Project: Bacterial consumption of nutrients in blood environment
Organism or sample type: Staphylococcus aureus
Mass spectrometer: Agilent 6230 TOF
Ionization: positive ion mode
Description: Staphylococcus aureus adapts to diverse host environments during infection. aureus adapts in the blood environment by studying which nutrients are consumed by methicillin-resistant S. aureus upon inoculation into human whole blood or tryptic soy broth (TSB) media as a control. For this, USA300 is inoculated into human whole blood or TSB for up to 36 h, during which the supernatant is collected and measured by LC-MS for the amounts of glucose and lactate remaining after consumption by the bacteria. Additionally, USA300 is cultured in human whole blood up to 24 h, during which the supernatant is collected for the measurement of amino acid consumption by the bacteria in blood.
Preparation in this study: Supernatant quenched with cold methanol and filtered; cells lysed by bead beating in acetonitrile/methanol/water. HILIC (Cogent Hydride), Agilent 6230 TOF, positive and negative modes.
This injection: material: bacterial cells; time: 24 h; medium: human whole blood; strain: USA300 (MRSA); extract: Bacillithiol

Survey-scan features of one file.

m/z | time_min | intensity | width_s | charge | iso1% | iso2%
605.146 | 4.90 | 9.1e3 | 18 | - | - | -
419.042 | 4.90 | 8.6e3 | 164 | - | - | -
78.091 | 4.92 | 3.2e4 | 125 | - | - | -
406.335 | 4.92 | 3.2e4 | 62 | - | - | -
215.123 | 4.92 | 2.0e4 | 8 | - | - | -
485.269 | 4.92 | 1.3e4 | 65 | - | - | -
413.313 | 4.92 | 1.1e4 | 26 | - | - | -
311.162 | 4.92 | 8.1e3 | 19 | - | - | -
358.985 | 4.93 | 2.1e4 | 173 | - | - | -
212.144 | 4.93 | 1.8e4 | 39 | - | - | -
263.152 | 4.93 | 1.7e4 | 9 | - | - | -
108.042 | 4.93 | 1.7e4 | 94 | - | - | -
218.076 | 4.93 | 1.6e4 | 4 | - | - | -
173.032 | 4.93 | 1.6e4 | 47 | - | - | -
210.114 | 4.93 | 1.4e4 | 8 | - | - | -
360.982 | 4.93 | 1.3e4 | 176 | - | - | -
162.144 | 4.93 | 1.2e4 | 22 | - | - | -
555.373 | 4.93 | 1.1e4 | 69 | - | - | -
568.190 | 4.93 | 1.1e4 | 12 | - | - | -
490.226 | 4.93 | 1.0e4 | 141 | - | - | -
103.129 | 4.93 | 9.7e3 | 64 | - | - | -
541.244 | 4.93 | 9.4e3 | 11 | - | - | -
564.360 | 4.93 | 8.3e3 | 11 | - | - | -
221.111 | 4.93 | 8.3e3 | 6 | - | - | -
232.085 | 4.95 | 2.7e4 | 12 | 1 | 26 | -
325.096 | 4.95 | 2.1e4 | 8 | - | - | -
478.326 | 4.95 | 1.4e4 | 13 | - | - | -
204.127 | 4.95 | 1.3e4 | 43 | - | - | -
211.111 | 4.95 | 1.3e4 | 13 | - | - | -
405.115 | 4.95 | 1.3e4 | 89 | - | - | -
341.069 | 4.95 | 1.2e4 | 9 | - | - | -
148.118 | 4.95 | 9.6e3 | 13 | - | - | -
149.020 | 4.95 | 8.7e3 | 31 | - | - | -
688.456 | 4.95 | 8.2e3 | 6 | - | - | -
559.521 | 4.97 | 4.2e4 | 83 | - | - | -
225.140 | 4.97 | 2.3e4 | 15 | - | - | -
168.115 | 4.97 | 1.7e4 | 10 | - | - | -
295.155 | 4.97 | 1.3e4 | 82 | - | - | -
339.092 | 4.97 | 1.2e4 | 13 | - | - | -
161.034 | 4.97 | 1.1e4 | 16 | - | - | -
497.262 | 4.97 | 1.0e4 | 31 | - | - | -
421.240 | 4.97 | 9.4e3 | 34 | - | - | -
454.388 | 4.97 | 9.1e3 | 4 | - | - | -
196.100 | 4.97 | 8.6e3 | 7 | - | - | -
287.102 | 4.98 | 1.2e4 | 13 | - | - | -
250.181 | 4.98 | 1.1e4 | 74 | - | - | -
456.076 | 4.98 | 7.9e3 | 75 | - | - | -
140.077 | 5.00 | 4.9e4 | 82 | - | - | -
428.377 | 5.00 | 4.6e4 | 7 | - | - | -
90.976 | 5.00 | 2.5e4 | 52 | - | - | -
368.430 | 5.00 | 2.1e4 | 12 | - | - | -
429.373 | 5.00 | 1.5e4 | 6 | - | - | -
92.071 | 5.00 | 1.5e4 | 125 | - | - | -
561.236 | 5.00 | 1.3e4 | 191 | - | - | -
229.087 | 5.00 | 1.2e4 | 12 | - | - | -
452.384 | 5.00 | 1.1e4 | 5 | - | - | -
165.103 | 5.00 | 9.8e3 | 30 | - | - | -
80.948 | 5.00 | 8.7e3 | 54 | - | - | -
416.309 | 5.00 | 8.5e3 | 33 | - | - | -
430.165 | 5.00 | 8.2e3 | 39 | - | - | -
150.128 | 5.02 | 2.7e4 | 148 | - | - | -
411.052 | 5.02 | 1.7e4 | 12 | - | - | -
189.063 | 5.02 | 1.2e4 | 22 | - | - | -
141.090 | 5.02 | 1.0e4 | 64 | - | - | -
125.066 | 5.02 | 9.6e3 | 49 | - | - | -
229.143 | 5.02 | 9.3e3 | 20 | - | - | -
385.173 | 5.02 | 9.0e3 | 8 | - | - | -
65.019 | 5.03 | 4.9e4 | 85 | - | - | -
448.345 | 5.03 | 2.9e4 | 7 | 1 | 33 | -
204.032 | 5.03 | 2.4e4 | 12 | - | - | -
619.171 | 5.03 | 1.5e4 | 10 | 1 | 41 | -
169.093 | 5.05 | 1.2e4 | 25 | - | - | -
103.085 | 5.05 | 7.9e3 | 7 | - | - | -
489.214 | 5.07 | 3.4e4 | 193 | - | - | -
81.988 | 5.07 | 2.9e4 | 107 | - | - | -
435.206 | 5.07 | 1.5e4 | 280 | - | - | -
310.201 | 5.07 | 1.5e4 | 16 | - | - | -
399.249 | 5.07 | 1.2e4 | 13 | - | - | -
286.109 | 5.07 | 1.1e4 | 15 | - | - | -
507.225 | 5.07 | 9.1e3 | 133 | - | - | -
1128.493 | 5.07 | 8.5e3 | 136 | - | - | -
799.545 | 5.07 | 8.5e3 | 43 | - | - | -
553.374 | 5.08 | 5.4e4 | 66 | 1 | 37 | -
424.351 | 5.08 | 4.0e4 | 8 | 1 | 31 | -
108.079 | 5.08 | 1.5e4 | 105 | - | - | -
575.475 | 5.08 | 1.2e4 | 10 | - | - | -
541.253 | 5.10 | 1.1e4 | 29 | - | - | -
824.557 | 5.10 | 1.0e4 | 49 | 1 | 64 | -
164.090 | 5.12 | 3.6e4 | 97 | - | - | -
168.110 | 5.12 | 1.9e4 | 9 | - | - | -
297.069 | 5.12 | 1.2e4 | 9 | - | - | -
110.062 | 5.12 | 1.2e4 | 125 | - | - | -
151.087 | 5.12 | 1.0e4 | 13 | - | - | -
446.091 | 5.13 | 2.7e4 | 9 | - | - | -
221.099 | 5.13 | 2.7e4 | 16 | - | - | -
300.291 | 5.13 | 1.5e4 | 6 | - | - | -
230.250 | 5.13 | 8.4e3 | 7 | - | - | -
476.329 | 5.15 | 1.0e4 | 14 | - | - | -
194.049 | 5.15 | 8.6e3 | 25 | - | - | -
312.366 | 5.15 | 8.0e3 | 6 | - | - | -
142.093 | 5.17 | 2.0e4 | 9 | - | - | -
349.180 | 5.17 | 9.4e3 | 9 | - | - | -
328.288 | 5.18 | 3.6e4 | 25 | 1 | 28 | -
179.103 | 5.18 | 3.0e4 | 8 | - | - | -
527.119 | 5.18 | 3.0e4 | 8 | 1 | 24 | -
114.074 | 5.18 | 1.3e4 | 14 | - | - | -
151.083 | 5.18 | 9.5e3 | 9 | - | - | -
200.240 | 5.18 | 9.1e3 | 5 | - | - | -
148.130 | 5.18 | 8.3e3 | 5 | - | - | -
294.211 | 5.20 | 3.9e4 | 196 | - | - | -
287.073 | 5.20 | 3.4e4 | 4 | - | - | -
549.090 | 5.20 | 1.7e4 | 11 | - | - | -
809.608 | 5.20 | 8.9e3 | 9 | - | - | -
815.699 | 5.22 | 2.3e4 | 10 | 1 | 58 | -
286.276 | 5.22 | 1.9e4 | 6 | - | - | -
812.613 | 5.22 | 1.8e4 | 5 | 1 | 48 | -
303.047 | 5.22 | 1.0e4 | 4 | - | - | -
746.582 | 5.22 | 8.4e3 | 10 | - | - | -
464.347 | 5.22 | 8.2e3 | 9 | - | - | -
263.144 | 5.23 | 3.7e4 | 9 | - | - | -
294.159 | 5.23 | 2.9e4 | 7 | - | - | -
680.484 | 5.23 | 2.1e4 | 64 | 1 | 51 | -
226.148 | 5.23 | 1.8e4 | 19 | - | - | -
624.368 | 5.23 | 1.4e4 | 6 | - | - | -
418.374 | 5.23 | 1.4e4 | 10 | - | - | -
482.099 | 5.23 | 1.3e4 | 10 | - | - | -
467.125 | 5.23 | 1.3e4 | 15 | - | - | -
202.218 | 5.23 | 1.2e4 | 15 | - | - | -
228.233 | 5.23 | 1.0e4 | 10 | - | - | -
370.170 | 5.23 | 9.1e3 | 5 | - | - | -
227.084 | 5.23 | 8.3e3 | 4 | - | - | -
532.237 | 5.23 | 8.1e3 | 9 | - | - | -
178.011 | 5.25 | 2.7e4 | 12 | - | - | -
333.033 | 5.25 | 2.4e4 | 8 | - | - | -
209.105 | 5.25 | 2.2e4 | 11 | - | - | -
172.002 | 5.25 | 2.0e4 | 6 | - | - | -
355.007 | 5.25 | 1.5e4 | 6 | - | - | -
280.147 | 5.25 | 1.4e4 | 7 | - | - | -
222.105 | 5.25 | 1.4e4 | 4 | - | - | -
70.029 | 5.25 | 1.2e4 | 8 | - | - | -
239.163 | 5.25 | 1.2e4 | 7 | - | - | -
526.251 | 5.25 | 1.2e4 | 8 | - | - | -
219.041 | 5.25 | 1.2e4 | 7 | - | - | -
339.079 | 5.25 | 1.1e4 | 11 | - | - | -
156.031 | 5.25 | 9.1e3 | 6 | - | - | -
244.063 | 5.25 | 8.9e3 | 4 | - | - | -
220.041 | 5.25 | 8.4e3 | 5 | - | - | -
445.143 | 5.27 | 3.3e4 | 11 | - | - | -
654.211 | 5.27 | 2.3e4 | 12 | 1 | 37 | -
447.157 | 5.27 | 1.1e4 | 7 | - | - | -
322.200 | 5.27 | 9.1e3 | 19 | - | - | -
344.236 | 5.27 | 8.3e3 | 8 | - | - | -
360.209 | 5.28 | 2.7e4 | 24 | - | - | -
214.256 | 5.28 | 1.6e4 | 11 | - | - | -
366.107 | 5.28 | 9.9e3 | 5 | - | - | -
233.116 | 5.28 | 8.6e3 | 5 | - | - | -
263.090 | 5.30 | 2.6e4 | 7 | - | - | -
147.093 | 5.30 | 1.5e4 | 10 | - | - | -
499.121 | 5.30 | 1.3e4 | 9 | - | - | -
380.119 | 5.30 | 9.4e3 | 6 | - | - | -
136.070 | 5.32 | 2.8e4 | 6 | - | - | -
160.130 | 5.32 | 1.8e4 | 5 | - | - | -
320.240 | 5.32 | 1.6e4 | 11 | - | - | -
348.267 | 5.32 | 1.2e4 | 9 | - | - | -
178.071 | 5.32 | 9.5e3 | 14 | - | - | -
256.302 | 5.32 | 7.8e3 | 7 | - | - | -
515.269 | 5.33 | 4.0e4 | 6 | - | - | -
305.198 | 5.33 | 3.6e4 | 13 | - | - | -
862.313 | 5.33 | 3.0e4 | 14 | 1 | 54 | -
455.095 | 5.33 | 2.2e4 | 8 | - | - | -
165.060 | 5.33 | 2.2e4 | 6 | - | - | -
249.076 | 5.33 | 1.8e4 | 6 | - | - | -
119.016 | 5.33 | 9.9e3 | 5 | - | - | -
364.226 | 5.33 | 8.5e3 | 9 | - | - | -
376.301 | 5.35 | 3.4e4 | 12 | 1 | 29 | -
133.032 | 5.38 | 4.7e4 | 5 | - | - | -
659.142 | 5.38 | 3.2e4 | 6 | - | - | -
322.112 | 5.38 | 2.8e4 | 6 | - | - | -
681.124 | 5.38 | 1.5e4 | 6 | - | - | -
87.093 | 5.40 | 4.1e4 | 48 | - | - | -
352.060 | 5.40 | 2.9e4 | 9 | - | - | -
469.112 | 5.40 | 2.7e4 | 10 | 1 | 24 | -
297.064 | 5.40 | 2.1e4 | 6 | - | - | -
553.374 | 5.40 | 2.0e4 | 5 | 1 | 39 | -
355.122 | 5.40 | 1.9e4 | 6 | - | - | -
364.121 | 5.40 | 1.9e4 | 4 | - | - | -
197.128 | 5.40 | 1.6e4 | 4 | - | - | -
111.065 | 5.40 | 1.5e4 | 4 | - | - | -
515.117 | 5.40 | 1.2e4 | 8 | - | - | -
374.042 | 5.40 | 1.2e4 | 9 | - | - | -
664.464 | 5.40 | 1.2e4 | 5 | - | - | -
322.190 | 5.40 | 1.0e4 | 7 | - | - | -
210.115 | 5.40 | 9.9e3 | 14 | - | - | -
697.526 | 5.40 | 8.1e3 | 5 | - | - | -
815.699 | 5.42 | 5.4e4 | 6 | 1 | 49 | 17
689.561 | 5.42 | 5.2e4 | 6 | 1 | 44 | -
784.587 | 5.42 | 4.3e4 | 6 | - | - | -
812.641 | 5.42 | 4.3e4 | 6 | - | - | -
56.049 | 5.42 | 3.3e4 | 7 | - | - | -
734.571 | 5.42 | 3.1e4 | 6 | 1 | 47 | -
808.585 | 5.42 | 3.0e4 | 6 | - | - | -
338.109 | 5.42 | 2.5e4 | 7 | - | - | -
646.508 | 5.42 | 2.4e4 | 4 | - | - | -
744.589 | 5.42 | 2.4e4 | 6 | 1 | 49 | 65
192.160 | 5.42 | 2.3e4 | 5 | - | - | -
785.606 | 5.42 | 2.1e4 | 4 | - | - | -
492.268 | 5.42 | 2.1e4 | 7 | - | - | -
813.655 | 5.42 | 2.1e4 | 4 | - | - | -
780.555 | 5.42 | 2.0e4 | 6 | - | - | -
236.120 | 5.42 | 2.0e4 | 7 | - | - | -
798.548 | 5.42 | 1.8e4 | 6 | 1 | 51 | -
662.472 | 5.42 | 1.7e4 | 4 | - | - | -
339.209 | 5.42 | 1.7e4 | 7 | - | - | -
741.531 | 5.42 | 1.4e4 | 6 | - | - | -
506.364 | 5.42 | 1.4e4 | 5 | - | - | -
498.248 | 5.42 | 1.3e4 | 7 | - | - | -
768.584 | 5.42 | 1.3e4 | 5 | - | - | -
763.233 | 5.42 | 1.3e4 | 4 | - | - | -
757.620 | 5.42 | 1.3e4 | 4 | - | - | -
772.601 | 5.42 | 1.3e4 | 5 | - | - | -
824.560 | 5.42 | 1.3e4 | 4 | - | - | -
732.593 | 5.42 | 1.2e4 | 4 | - | - | -
717.586 | 5.42 | 1.1e4 | 4 | - | - | -
673.530 | 5.42 | 1.1e4 | 5 | - | - | -
533.388 | 5.42 | 1.0e4 | 8 | - | - | -
548.368 | 5.42 | 1.0e4 | 6 | - | - | -
774.599 | 5.42 | 1.0e4 | 4 | - | - | -
742.559 | 5.42 | 9.9e3 | 4 | - | - | -
220.155 | 5.42 | 9.8e3 | 5 | - | - | -
397.226 | 5.42 | 9.3e3 | 67 | - | - | -
624.343 | 5.42 | 9.2e3 | 459 | - | - | -
416.294 | 5.42 | 8.3e3 | 16 | - | - | -
536.284 | 5.42 | 8.0e3 | 7 | - | - | -
725.558 | 5.43 | 4.3e4 | 6 | 1 | 45 | 26
546.360 | 5.43 | 4.1e4 | 5 | - | - | -
192.027 | 5.43 | 3.4e4 | 6 | - | - | -
344.096 | 5.43 | 2.7e4 | 5 | - | - | -
809.626 | 5.43 | 2.2e4 | 5 | - | - | -
480.350 | 5.43 | 1.8e4 | 6 | - | - | -
142.091 | 5.43 | 1.7e4 | 4 | - | - | -
496.114 | 5.43 | 1.7e4 | 5 | - | - | -
339.086 | 5.43 | 1.7e4 | 5 | - | - | -
274.103 | 5.43 | 1.6e4 | 6 | - | - | -
233.056 | 5.43 | 1.5e4 | 4 | - | - | -
360.086 | 5.43 | 1.3e4 | 5 | - | - | -
552.082 | 5.43 | 1.1e4 | 4 | - | - | -
367.158 | 5.43 | 1.1e4 | 5 | - | - | -
723.537 | 5.43 | 1.1e4 | 14 | 1 | 59 | -
491.094 | 5.43 | 1.0e4 | 8 | - | - | -
832.589 | 5.43 | 8.8e3 | 4 | - | - | -
430.249 | 5.45 | 3.7e4 | 59 | 1 | 31 | -
361.062 | 5.45 | 3.3e4 | 6 | - | - | -
310.205 | 5.45 | 1.7e4 | 22 | - | - | -
383.049 | 5.45 | 1.6e4 | 4 | - | - | -
689.215 | 5.45 | 1.4e4 | 6 | - | - | -
272.257 | 5.45 | 1.3e4 | 10 | - | - | -
473.107 | 5.47 | 4.8e4 | 8 | 1 | 26 | -
55.053 | 5.47 | 3.4e4 | 6 | - | - | -
272.197 | 5.47 | 2.9e4 | 8 | - | - | -
57.064 | 5.47 | 2.3e4 | 6 | - | - | -
312.219 | 5.47 | 1.4e4 | 7 | - | - | -
300.203 | 5.47 | 8.7e3 | 8 | - | - | -
598.297 | 5.47 | 8.0e3 | 5 | - | - | -
129.067 | 5.48 | 4.6e4 | 5 | - | - | -
302.201 | 5.48 | 4.6e4 | 4 | - | - | -
260.174 | 5.48 | 3.6e4 | 5 | - | - | -
131.963 | 5.48 | 2.7e4 | 6 | - | - | -
186.116 | 5.48 | 2.3e4 | 5 | - | - | -
133.960 | 5.48 | 1.3e4 | 4 | - | - | -
239.226 | 5.48 | 1.3e4 | 4 | - | - | -
332.220 | 5.48 | 9.8e3 | 8 | - | - | -
284.211 | 5.50 | 4.4e4 | 5 | - | - | -
299.176 | 5.50 | 3.1e4 | 4 | - | - | -
250.229 | 5.50 | 2.7e4 | 5 | - | - | -
271.159 | 5.50 | 2.4e4 | 4 | - | - | -
244.160 | 5.50 | 2.4e4 | 4 | - | - | -
282.163 | 5.50 | 1.6e4 | 4 | - | - | -
585.273 | 5.50 | 1.0e4 | 96 | - | - | -
185.111 | 5.52 | 5.5e4 | 5 | - | - | -
243.158 | 5.52 | 5.5e4 | 4 | - | - | -
268.130 | 5.52 | 5.2e4 | 3 | - | - | -
201.141 | 5.52 | 3.9e4 | 6 | - | - | -
381.215 | 5.52 | 3.0e4 | 5 | - | - | -
238.144 | 5.52 | 2.0e4 | 4 | - | - | -
176.043 | 5.53 | 4.5e4 | 11 | - | - | -
193.171 | 5.53 | 4.4e4 | 4 | - | - | -
155.154 | 5.53 | 3.3e4 | 5 | - | - | -
222.050 | 5.53 | 2.8e4 | 13 | - | - | -
329.097 | 5.53 | 2.1e4 | 4 | - | - | -
272.027 | 5.53 | 1.9e4 | 4 | - | - | -
204.038 | 5.53 | 1.8e4 | 5 | - | - | -
183.100 | 5.53 | 1.7e4 | 6 | - | - | -
209.158 | 5.53 | 1.3e4 | 4 | - | - | -
339.173 | 5.53 | 1.3e4 | 4 | - | - | -
134.021 | 5.53 | 1.3e4 | 4 | - | - | -
55.029 | 5.55 | 3.4e4 | 9 | - | - | -
133.140 | 5.55 | 2.5e4 | 5 | - | - | -
137.106 | 5.55 | 1.6e4 | 7 | - | - | -
540.319 | 5.55 | 1.1e4 | 7 | - | - | -
269.998 | 5.55 | 7.9e3 | 8 | - | - | -
129.104 | 5.57 | 3.2e4 | 4 | - | - | -
110.060 | 5.57 | 2.2e4 | 9 | - | - | -
135.092 | 5.57 | 1.7e4 | 7 | - | - | -
380.007 | 5.57 | 1.6e4 | 9 | 3 | 43 | -
532.395 | 5.57 | 1.2e4 | 9 | - | - | -
135.117 | 5.57 | 1.1e4 | 7 | - | - | -
422.235 | 5.57 | 1.0e4 | 9 | - | - | -
736.544 | 5.57 | 8.7e3 | 5 | - | - | -
378.197 | 5.58 | 2.5e4 | 5 | - | - | -
482.276 | 5.58 | 2.1e4 | 6 | 1 | 28 | -
426.217 | 5.58 | 1.7e4 | 5 | - | - | -
515.982 | 5.58 | 1.1e4 | 9 | - | - | -
583.968 | 5.58 | 9.8e3 | 10 | - | - | -
526.432 | 5.58 | 9.3e3 | 11 | - | - | -
134.118 | 5.60 | 4.8e4 | 11 | - | - | -
80.048 | 5.60 | 2.0e4 | 6 | - | - | -
118.095 | 5.60 | 1.9e4 | 16 | - | - | -
447.995 | 5.60 | 1.4e4 | 8 | - | - | -
87.092 | 5.62 | 3.5e4 | 46 | - | - | -
138.040 | 5.62 | 2.7e4 | 5 | - | - | -
312.020 | 5.62 | 2.7e4 | 11 | - | - | -
212.106 | 5.62 | 2.5e4 | 10 | - | - | -
244.032 | 5.62 | 1.6e4 | 11 | - | - | -
608.880 | 5.62 | 1.1e4 | 70 | - | - | -
409.191 | 5.62 | 1.0e4 | 30 | - | - | -
353.127 | 5.62 | 1.0e4 | 20 | - | - | -
269.109 | 5.63 | 9.3e3 | 74 | - | - | -
217.065 | 5.63 | 9.2e3 | 4 | - | - | -
793.546 | 5.65 | 1.1e4 | 20 | 1 | 47 | -
94.065 | 5.65 | 8.2e3 | 9 | - | - | -
60.058 | 5.67 | 4.3e4 | 7 | - | - | -
60.077 | 5.68 | 2.9e4 | 7 | - | - | -
352.985 | 5.68 | 1.1e4 | 71 | - | - | -
241.021 | 5.70 | 2.1e4 | 74 | - | - | -
116.111 | 5.72 | 8.6e3 | 6 | - | - | -
267.982 | 5.73 | 3.0e4 | 70 | - | - | -
614.344 | 5.73 | 2.9e4 | 13 | 1 | 35 | -
566.328 | 5.73 | 1.2e4 | 14 | 1 | 41 | -
164.090 | 5.75 | 2.4e4 | 83 | - | - | -
108.080 | 5.77 | 2.2e4 | 27 | - | - | -
147.075 | 5.77 | 1.3e4 | 84 | - | - | -
255.982 | 5.78 | 1.5e4 | 19 | - | - | -
284.997 | 5.78 | 1.4e4 | 69 | - | - | -
527.931 | 5.78 | 1.0e4 | 18 | - | - | -
391.958 | 5.78 | 9.6e3 | 18 | - | - | -
867.863 | 5.78 | 8.4e3 | 20 | - | - | -
544.341 | 5.80 | 4.4e4 | 14 | - | - | -
335.970 | 5.80 | 2.4e4 | 70 | - | - | -
76.039 | 5.80 | 1.8e4 | 17 | - | - | -
323.970 | 5.80 | 8.8e3 | 19 | - | - | -
595.918 | 5.80 | 8.6e3 | 19 | - | - | -
545.353 | 5.82 | 1.4e4 | 10 | - | - | -
120.003 | 5.82 | 1.2e4 | 17 | - | - | -
459.945 | 5.82 | 1.1e4 | 19 | - | - | -
663.906 | 5.82 | 9.0e3 | 17 | - | - | -
731.891 | 5.85 | 8.3e3 | 18 | - | - | -
799.877 | 5.85 | 8.0e3 | 18 | - | - | -
197.120 | 5.88 | 2.0e4 | 116 | - | - | -
181.107 | 5.90 | 1.4e4 | 112 | - | - | -
610.314 | 5.92 | 1.3e4 | 14 | 1 | 35 | -
542.325 | 5.93 | 4.1e4 | 14 | 1 | 34 | -
258.036 | 5.93 | 1.7e4 | 75 | - | - | -
906.825 | 5.95 | 3.1e4 | 65 | 1 | 18 | -
838.838 | 5.97 | 4.2e4 | 65 | 1 | 15 | -
702.866 | 5.98 | 4.7e4 | 68 | - | - | -
1042.798 | 5.98 | 2.4e4 | 62 | 1 | 22 | -
1110.785 | 5.98 | 2.0e4 | 64 | - | - | -
1178.771 | 5.98 | 1.7e4 | 63 | - | - | -
790.277 | 5.98 | 9.1e3 | 15 | 1 | 41 | -
534.302 | 5.98 | 9.0e3 | 16 | - | - | -
413.323 | 5.98 | 8.7e3 | 35 | - | - | -
458.382 | 5.98 | 7.9e3 | 34 | - | - | -
496.344 | 6.00 | 4.1e4 | 14 | 1 | 29 | -
566.892 | 6.02 | 5.4e4 | 69 | - | - | -
722.286 | 6.02 | 1.7e4 | 14 | - | - | -
770.852 | 6.03 | 4.1e4 | 67 | 1 | 16 | -
60.071 | 6.05 | 4.4e4 | 14 | - | - | -
566.327 | 6.05 | 1.4e4 | 12 | 1 | 42 | -
750.311 | 6.05 | 8.3e3 | 20 | - | - | -
217.009 | 6.07 | 3.3e4 | 73 | - | - | -
614.343 | 6.07 | 3.1e4 | 13 | 1 | 31 | -
974.812 | 6.07 | 2.8e4 | 64 | - | - | -
682.330 | 6.07 | 1.1e4 | 15 | 1 | 39 | -
634.879 | 6.08 | 4.7e4 | 68 | - | - | -
612.329 | 6.13 | 1.8e4 | 13 | 1 | 33 | -
227.958 | 6.13 | 1.1e4 | 70 | - | - | -
108.042 | 6.15 | 1.4e4 | 115 | - | - | -
545.351 | 6.17 | 1.8e4 | 12 | - | - | -
111.043 | 6.17 | 1.2e4 | 113 | - | - | -
129.067 | 6.20 | 2.6e4 | 17 | - | - | -
90.055 | 6.22 | 2.9e4 | 26 | - | - | -
532.361 | 6.22 | 8.7e3 | 6 | 1 | 43 | -
134.019 | 6.25 | 1.1e4 | 15 | - | - | -
269.997 | 6.25 | 1.0e4 | 20 | - | - | -
610.313 | 6.27 | 1.9e4 | 13 | 1 | 36 | -
458.383 | 6.27 | 8.0e3 | 12 | - | - | -
60.068 | 6.32 | 3.7e4 | 23 | - | - | -
60.073 | 6.33 | 4.4e4 | 8 | - | - | -
296.012 | 6.33 | 1.2e4 | 15 | - | - | -
858.259 | 6.33 | 8.1e3 | 14 | - | - | -
